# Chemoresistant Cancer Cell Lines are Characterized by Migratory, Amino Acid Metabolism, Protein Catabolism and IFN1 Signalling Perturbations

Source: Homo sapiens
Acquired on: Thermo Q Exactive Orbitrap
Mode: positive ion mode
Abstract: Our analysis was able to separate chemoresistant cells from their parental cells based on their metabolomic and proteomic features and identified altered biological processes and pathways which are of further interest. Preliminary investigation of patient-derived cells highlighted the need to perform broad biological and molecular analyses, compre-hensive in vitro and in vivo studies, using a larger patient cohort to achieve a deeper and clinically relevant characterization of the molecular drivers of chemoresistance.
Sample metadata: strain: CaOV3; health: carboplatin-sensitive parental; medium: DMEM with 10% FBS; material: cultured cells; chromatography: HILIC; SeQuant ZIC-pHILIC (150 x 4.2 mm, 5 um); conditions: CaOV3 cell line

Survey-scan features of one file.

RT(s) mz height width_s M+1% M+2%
894 262.051 1.7e6 17 - -
894 495.847 1.3e6 17 - -
894 185.344 1.0e6 8 - -
894 184.006 5.1e6 17 - -
894 242.077 3.7e6 11 - -
894 194.103 2.7e6 19 - -
894 491.157 2.4e6 9 - -
894 321.971 2.4e6 20 - -
894 605.871 1.5e6 14 - -
895 556.795 1.6e6 15 - -
895 672.712 1.5e6 16 - -
895 400.758 1.1e6 6 - -
895 458.866 1.1e6 22 - -
896 734.861 2.2e6 15 - -
896 670.715 1.7e6 21 - -
896 502.035 1.6e6 20 - -
896 522.864 1.4e6 25 - -
896 482.744 1.2e6 11 - -
896 492.650 1.2e6 12 - -
896 728.671 1.2e6 15 - -
896 559.993 1.0e6 11 - -
897 612.756 2.4e6 19 - -
897 404.949 1.8e6 18 - -
897 222.889 1.5e6 46 - -
897 306.824 1.3e6 29 - -
897 456.869 1.1e6 16 - -
897 576.828 1.1e6 9 - -
897 484.890 1.0e6 28 - -
897 848.778 9.6e5 14 - -
898 263.008 4.5e6 16 - -
898 676.902 2.2e6 8 - -
898 578.825 2.0e6 15 - -
898 463.057 1.4e6 10 - -
898 572.913 1.2e6 5 - -
898 640.973 1.2e6 15 - -
898 190.118 1.1e6 7 - -
898 322.161 1.1e6 8 - -
898 382.920 9.9e5 10 - -
899 610.759 3.0e6 19 - -
899 732.864 2.7e6 14 - -
899 672.909 2.6e6 11 - -
899 184.012 2.2e6 12 - -
899 668.718 1.8e6 20 - -
899 642.971 1.2e6 11 - -
899 906.738 1.1e6 7 - -
900 380.922 6.6e6 20 - -
900 616.948 6.0e6 15 18 57
900 552.802 4.5e6 19 - -
900 434.887 3.8e6 19 - -
900 554.799 3.4e6 16 - -
900 780.444 1.7e6 14 - -
900 242.001 1.6e6 15 - -
900 548.612 1.2e6 5 - -
900 910.733 1.0e6 5 - -
900 318.951 1.0e6 12 - -
900 770.533 9.8e5 5 - -
900 224.886 9.7e5 22 - -
900 220.909 9.4e5 14 - -
901 558.990 4.2e6 15 - -
901 351.213 4.0e6 12 - -
901 322.964 3.3e6 19 - -
901 674.905 2.9e6 15 - -
901 790.822 2.0e6 17 - -
901 560.986 2.0e6 13 - -
901 550.805 2.0e6 20 - -
901 792.818 1.9e6 12 - -
901 730.867 1.6e6 16 - -
901 614.753 1.3e6 18 - -
901 908.736 1.2e6 10 - -
901 536.090 1.1e6 12 - -
901 620.942 1.0e6 7 - -
901 602.852 9.9e5 14 - -
902 492.126 7.2e6 13 23 -
902 614.950 5.8e6 13 - -
902 134.045 5.6e6 10 - -
902 436.884 5.1e6 21 - -
902 158.045 4.7e6 10 - -
902 438.881 2.8e6 17 - -
902 720.851 1.8e6 12 - -
902 503.029 1.4e6 15 - -
903 556.992 4.2e6 14 - -
903 518.870 2.3e6 24 - -
903 608.763 1.4e6 15 - -
903 780.806 1.3e6 12 - -
903 850.777 1.1e6 13 - -
903 912.925 9.5e5 5 - -
904 220.019 5.7e6 11 - -
904 277.978 1.3e6 8 - -
904 307.961 9.5e5 14 - -
904 489.019 4.1e6 11 27 -
904 352.125 3.4e6 13 - -
904 320.218 3.1e6 11 - -
904 147.031 2.8e6 11 - -
904 662.893 1.8e6 12 - -
904 514.108 1.7e6 15 - -
904 548.974 1.5e6 11 - -
904 299.960 1.3e6 12 - -
904 128.959 1.1e6 7 - -
904 352.216 9.5e5 8 - -
905 487.021 6.4e6 11 - -
905 371.104 6.2e6 9 - -
905 604.936 5.1e6 12 19 53
905 546.978 4.6e6 11 - -
905 130.033 2.1e6 7 - -
905 594.920 1.7e6 11 - -
905 664.890 1.7e6 13 - -
905 660.896 1.5e6 7 - -
905 130.010 1.2e6 12 - -
906 482.831 5.6e6 17 - -
906 424.872 5.6e6 14 - -
906 475.009 5.4e6 10 - -
906 484.828 4.7e6 14 - -
906 544.980 4.5e6 9 - -
906 602.939 3.9e6 10 - -
906 590.926 2.5e6 12 - -
906 250.002 2.0e6 14 - -
906 778.808 1.2e6 9 - -
906 349.121 1.1e6 10 - -
906 658.703 1.0e6 18 - -
906 890.535 9.4e5 15 - -
907 477.006 3.9e6 10 - -
907 213.049 3.7e6 12 - -
907 592.924 3.7e6 9 - -
907 532.968 3.5e6 10 27 91
907 426.869 3.5e6 13 - -
907 650.881 2.2e6 9 - -
907 390.940 1.5e6 14 - -
907 585.100 1.3e6 6 - -
907 536.962 1.3e6 10 - -
907 184.139 1.3e6 5 - -
907 362.241 1.2e6 5 - -
907 643.058 1.2e6 7 - -
907 293.146 1.1e6 9 - -
908 337.110 5.9e6 10 - -
908 171.077 5.6e6 14 12 -
908 422.875 4.9e6 14 - -
908 328.939 2.4e6 14 - -
908 600.745 1.9e6 17 - -
908 330.937 1.9e6 12 - -
908 527.143 1.8e6 10 - -
908 253.015 1.6e6 12 - -
908 315.127 1.4e6 9 - -
908 648.884 1.3e6 8 - -
908 388.895 1.2e6 12 - -
908 544.783 1.2e6 16 - -
908 450.895 1.0e6 14 - -
908 510.852 9.4e5 10 - -
909 270.981 5.8e6 14 - -
909 480.834 3.7e6 16 - -
909 542.787 2.3e6 16 - -
909 272.978 1.8e6 17 - -
909 486.825 1.6e6 14 - -
909 569.942 1.5e6 10 - -
909 538.792 1.4e6 17 - -
909 652.878 1.3e6 8 - -
909 231.033 1.2e6 9 - -
909 130.090 1.2e6 12 - -
909 766.797 1.1e6 5 - -
909 506.857 1.1e6 13 - -
910 192.138 4.7e6 10 - -
910 398.325 3.6e6 10 51 -
910 540.790 3.1e6 16 - -
910 338.095 2.4e6 12 - -
910 131.047 1.5e6 15 - -
910 708.838 1.3e6 9 - -
910 244.202 1.3e6 5 - -
910 550.109 1.2e6 9 - -
910 666.024 1.2e6 4 - -
910 509.987 1.2e6 6 - -
910 446.853 1.1e6 5 - -
910 412.922 1.1e6 12 - -
910 710.836 1.1e6 6 - -
910 448.899 1.0e6 14 - -
910 596.750 9.3e5 14 - -
911 102.055 6.4e6 14 - -
911 213.022 5.1e6 14 - -
911 354.963 2.0e6 10 - -
911 386.898 1.5e6 13 - -
911 332.981 1.5e6 14 - -
911 508.854 1.4e6 16 - -
911 372.087 1.4e6 10 - -
911 613.890 1.3e6 6 - -
911 528.126 1.2e6 7 - -
911 170.056 9.8e5 14 - -
911 147.103 9.4e5 5 - -
912 382.057 6.3e6 9 - -
912 147.122 2.2e6 6 - -
912 557.931 2.1e6 9 - -
912 130.037 1.9e6 15 - -
912 567.945 1.2e6 7 - -
912 338.806 1.0e6 11 - -
912 199.128 1.0e6 5 - -
912 673.846 9.9e5 8 - -
912 409.316 9.5e5 9 - -
913 104.071 6.3e6 9 - -
913 360.075 5.4e6 10 - -
913 440.016 4.6e6 9 - -
913 497.975 3.1e6 9 - -
913 555.933 2.8e6 8 - -
913 598.748 2.2e6 14 - -
